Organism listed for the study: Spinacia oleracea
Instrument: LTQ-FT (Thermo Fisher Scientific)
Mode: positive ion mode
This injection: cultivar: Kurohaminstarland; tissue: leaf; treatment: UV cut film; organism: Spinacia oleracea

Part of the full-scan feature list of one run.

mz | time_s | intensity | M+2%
615.405 | 3305 | 1.6e4 | -
1450.814 | 3305 | 1.5e4 | -
1114.556 | 3305 | 1.5e4 | -
270.143 | 3305 | 1.5e4 | -
368.553 | 3305 | 1.3e4 | -
270.310 | 3305 | 1.3e4 | -
269.802 | 3305 | 1.2e4 | -
215.841 | 3305 | 1.2e4 | -
607.267 | 3305 | 1.2e4 | -
539.607 | 3305 | 1.1e4 | -
269.799 | 3305 | 1.1e4 | -
394.871 | 3305 | 1.0e4 | -
359.728 | 3305 | 1.0e4 | -
834.913 | 3305 | 1.0e4 | -
270.305 | 3305 | 9.1e3 | -
134.902 | 3305 | 9.0e3 | -
345.517 | 3305 | 8.5e3 | -
1116.060 | 3305 | 8.3e3 | -
154.999 | 3305 | 7.9e3 | -
534.938 | 3306 | 3.1e4 | -
405.216 | 3306 | 1.9e4 | -
691.017 | 3306 | 1.6e4 | -
405.467 | 3306 | 1.5e4 | -
691.041 | 3306 | 1.5e4 | -
789.758 | 3306 | 1.2e4 | -
552.833 | 3306 | 1.2e4 | -
539.597 | 3306 | 1.2e4 | -
502.577 | 3306 | 9.0e3 | -
394.880 | 3308 | 8.6e3 | -
265.954 | 3313 | 1.8e4 | -
267.951 | 3315 | 1.9e4 | -
626.346 | 3315 | 1.8e4 | -
270.145 | 3315 | 1.7e4 | -
270.313 | 3315 | 1.4e4 | -
808.411 | 3315 | 1.4e4 | -
680.351 | 3315 | 9.8e3 | -
405.466 | 3315 | 8.4e3 | -
265.954 | 3318 | 1.0e4 | -
789.765 | 3318 | 8.0e3 | -
821.404 | 3324 | 9.6e3 | -
812.424 | 3332 | 2.3e4 | -
203.098 | 3332 | 1.8e4 | -
614.278 | 3332 | 9.5e3 | -
552.853 | 3332 | 8.2e3 | -
812.922 | 3332 | 8.2e3 | -
270.145 | 3339 | 1.3e4 | -
270.313 | 3339 | 1.1e4 | -
270.145 | 3347 | 1.0e4 | -
203.098 | 3357 | 8.3e3 | -
